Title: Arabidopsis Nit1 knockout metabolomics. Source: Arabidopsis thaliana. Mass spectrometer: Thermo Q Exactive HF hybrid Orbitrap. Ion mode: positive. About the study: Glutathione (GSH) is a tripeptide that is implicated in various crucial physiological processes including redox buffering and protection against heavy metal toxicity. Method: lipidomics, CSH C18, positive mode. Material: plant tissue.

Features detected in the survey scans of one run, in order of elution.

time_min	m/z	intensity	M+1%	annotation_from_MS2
3.62	595.473	4.8e6	43	C39H63O4+
3.62	789.469	4.4e6	43	C42H71NaO10P+
3.64	351.269	8.4e6	28	C25H35O+
3.64	312.326	5.6e6	21
3.65	767.471	9.4e6	42
3.66	762.516	3.9e6	50
3.68	338.342	1.6e8	24	C22H44NO+
3.68	675.677	3.5e7	49	C44H87N2O2+
3.68	431.179	1.9e7	28
3.68	360.324	1.9e7	24
3.68	755.472	1.2e7	47
3.69	750.516	9.1e6	41
3.69	820.550	4.4e6	48
3.69	774.565	4.2e6	46
3.70	761.497	1.1e7	46
3.70	783.480	5.0e6	44
3.70	791.529	5.0e6	46
3.70	778.524	4.4e6	38
3.72	764.524	1.4e7	46	C43H75NO8P+
3.72	205.086	5.1e6	-	C12H13O3+
3.73	186.058	1.2e7	-
3.73	945.556	4.1e6	61
3.73	231.116	1.1e7	-
3.73	429.373	1.1e7	31	C29H49O2+
3.74	858.541	2.0e7	47
3.76	551.426	3.3e7	43
3.76	568.428	1.2e7	45
3.76	874.545	7.8e6	51	PI 36:5, C45H77O13P [M+NH4]+
3.76	597.489	6.6e6	41	C39H65O4+
3.77	740.524	2.0e7	47
3.77	149.024	1.9e7	-	C8H5O3+
3.77	377.284	1.3e7	27
3.77	762.509	9.2e6	39
3.77	337.274	4.0e6	24	C21H37O3+
3.77	767.471	3.9e6	-
3.79	743.472	2.0e7	47
3.79	738.516	9.9e6	47
3.82	130.159	1.2e7	9	C8H20N+
3.83	774.505	6.5e6	48	C42H74NO8P [M+Na]+
3.85	752.524	9.9e7	44	C42H75NO8P+
3.85	928.600	5.2e7	55
3.85	933.556	4.6e7	52
3.85	419.316	5.3e6	28
3.86	769.485	4.8e7	49
3.86	792.562	4.4e6	45
3.87	791.540	4.2e6	-
3.87	191.135	2.4e7	13
3.88	764.532	3.4e9	47
3.88	585.452	4.9e8	41	C37H61O5+
3.88	335.258	4.2e7	21	C21H35O3+
3.88	307.227	3.6e7	22	C19H31O3+
3.88	191.129	3.3e7	13
3.88	567.441	2.7e7	36	C37H59O4+
3.88	191.380	1.6e7	-
3.88	191.385	1.1e7	-
3.88	146.360	4.4e6	-
3.90	747.505	1.4e7	58
3.90	729.492	5.1e6	65
3.90	551.425	3.9e7	40
3.92	778.539	2.0e9	48	C44H76NO8P [M+H]+
3.92	194.631	2.1e7	13
3.92	194.637	1.3e7	13
3.92	194.882	9.9e6	-
3.92	194.888	6.7e6	-
3.95	954.616	8.8e8	57
3.95	613.483	1.0e8	43	C39H65O5+
3.95	959.572	1.1e7	66
3.95	238.649	9.1e6	19
3.95	238.657	5.7e6	18
3.95	238.900	5.2e6	-
3.95	595.473	4.9e6	45	C39H63O4+
3.96	130.159	7.7e6	-	C8H20N+
3.97	834.541	1.2e8	48
3.97	149.024	1.1e7	-	C8H5O3+
3.98	934.642	6.7e6	64
3.99	760.514	7.0e8	44
3.99	571.473	4.8e8	41	C37H63O4+
3.99	743.487	1.7e8	44
3.99	740.524	1.3e7	49	C41H75NO8P+
3.99	594.474	7.3e6	-
3.99	190.125	7.2e6	-
3.99	190.130	5.0e6	-
3.99	142.865	4.8e6	-
4.00	788.546	5.3e6	53
4.00	397.383	5.1e6	35
4.01	573.485	7.2e7	37
4.01	850.545	5.3e7	46	PI 34:3, C43H77O13P [M+NH4]+
4.01	833.519	2.3e7	-
4.01	818.555	1.3e7	46
4.01	848.581	4.4e6	60	C48H82NO9P [M+H]+
4.02	766.539	3.2e7	45
4.03	736.493	1.5e8	45	PE 36:6, C41H70NO8P [M+H]+
4.04	149.024	1.9e7	-	C8H5O3+
4.04	734.522	1.1e7	48
4.05	391.285	6.0e6	26
4.05	860.558	4.3e6	51
4.06	728.524	4.2e7	45	C40H75NO8P+
4.07	279.159	2.9e7	17
4.07	149.024	2.1e7	9	C8H5O3+
4.07	186.058	1.1e7	-
4.07	205.086	5.2e6	15	C12H13O3+
4.08	909.557	4.0e6	55
4.09	783.503	5.0e6	47
4.09	758.498	7.6e6	42
4.09	769.487	6.0e6	47
4.10	745.488	1.3e7	44
4.10	740.532	8.8e6	43
4.12	130.159	1.2e7	-	C8H20N+
4.14	728.524	6.8e7	44	C40H75NO8P+
4.14	767.484	6.4e6	42	C40H73O10P [M+Na]+
4.15	790.557	5.7e6	50
4.17	762.529	2.6e8	44	PG 34:3, C40H73O10P [M+NH4]+
4.17	573.488	2.1e8	40
4.17	754.539	1.8e8	47
4.17	745.503	6.2e7	45	C40H73O10P [M+H]+
4.17	930.616	1.9e7	60
4.19	794.579	6.2e6	49
4.20	766.548	7.2e8	48
4.20	587.468	9.8e7	40
4.20	771.502	4.8e7	47
4.20	335.258	9.8e6	21	C21H35O3+
4.20	569.457	8.4e6	34	C37H61O4+
4.20	309.243	7.8e6	19	C19H33O3+
4.20	191.633	7.4e6	-
4.20	191.639	4.9e6	12
4.21	732.563	3.8e7	42	C40H77NO10 [M+H]+
4.21	570.510	8.7e6	38	C34H68NO5+
4.24	780.555	3.0e9	49	C44H78NO8P [M+H]+
4.24	195.135	3.2e7	13
4.24	195.141	2.0e7	13
4.24	195.386	1.5e7	-
4.24	195.391	9.2e6	-
4.24	802.535	5.9e6	-	C44H78NNaO8P+
4.24	184.073	4.0e6	-	C5H15NO4P+
4.25	474.416	1.1e7	31	DG 24:0, C27H52O5 [M+NH4]+
4.27	956.631	9.5e7	58
4.27	616.501	4.9e6	24
4.28	712.493	5.3e6	50
4.28	837.560	8.6e6	30
4.28	757.524	4.5e6	37
4.29	792.563	2.0e9	51
4.29	613.483	2.9e8	42	C39H64O5 [M+H]+
4.29	335.258	3.8e7	24
4.29	198.137	2.1e7	15
4.29	198.143	1.4e7	14
4.29	198.388	1.0e7	-
4.29	775.537	9.8e6	63
4.29	198.394	6.8e6	-
4.30	595.473	1.2e7	55
4.31	836.556	1.6e7	-
4.31	797.518	2.6e7	50
4.32	573.488	9.6e7	38
4.32	742.539	3.5e7	49	C41H76NO8P [M+H]+
4.33	762.529	9.9e7	42	PG 34:3, C40H73O10P [M+NH4]+
4.33	745.503	2.5e7	42	C40H74O10P+
4.33	850.598	3.9e6	51
4.34	149.024	1.7e7	-	C8H5O3+
4.34	820.597	6.5e6	46
4.35	575.504	7.9e7	40	C37H67O4+
4.35	852.561	5.8e7	47	PI 34:2, C43H79O13P [M+NH4]+
4.35	806.570	4.0e7	51	C46H81NO8P+
4.35	835.534	2.9e7	49	C43H79O13P [M+H]+
4.37	738.508	5.0e8	46	PE 36:5, C41H72NO8P [M+H]+
4.37	184.624	5.3e6	-
4.38	982.647	2.8e7	63
4.38	768.555	1.8e7	47
4.38	816.517	7.6e6	49
4.38	752.523	4.0e6	50
4.39	754.540	1.5e7	48
4.39	987.603	8.5e6	56
4.40	280.163	5.3e6	11
4.41	730.540	4.4e7	42	C40H77NO8P+
4.41	149.024	2.0e7	-	C8H5O3+
4.41	822.566	4.6e6	49	C46H80NO9P [M+H]+
4.42	391.285	6.5e6	-
4.42	186.058	1.2e7	-
4.43	130.159	1.3e7	9	C8H20N+
4.43	760.516	5.6e6	44	PS 34:2, C40H74NO10P [M+H]+
4.45	205.086	5.1e6	-	C12H13O3+
4.45	279.159	2.9e7	-
4.45	747.503	6.8e6	43
4.45	742.548	4.0e6	40
4.50	846.587	1.4e7	51
4.50	872.602	1.4e7	52
4.50	794.571	9.8e6	46	C45H80NO8P [M+H]+
4.50	602.479	6.8e6	41	DG 34:6, C37H60O5 [M+NH4]+
4.51	764.545	1.8e8	44	PG 34:2, C40H75O10P [M+NH4]+
4.51	575.504	1.5e8	40
4.51	747.519	4.3e7	47	C40H75O10P [M+H]+
4.51	769.500	5.9e6	40	C40H75O10P [M+Na]+
4.55	773.518	1.7e7	49
4.55	742.548	8.2e6	41
4.55	778.537	7.2e6	48	C42H78NO8P [M+Na]+
4.56	768.562	1.2e8	48
4.56	130.159	1.1e7	-	C8H20N+
4.57	589.484	1.3e7	44	C37H65O5+
4.58	756.555	2.5e9	46	PC 34:3, C42H78NO8P [M+H]+
4.58	189.135	2.6e7	-
4.58	189.141	1.7e7	-
4.58	189.386	1.1e7	-
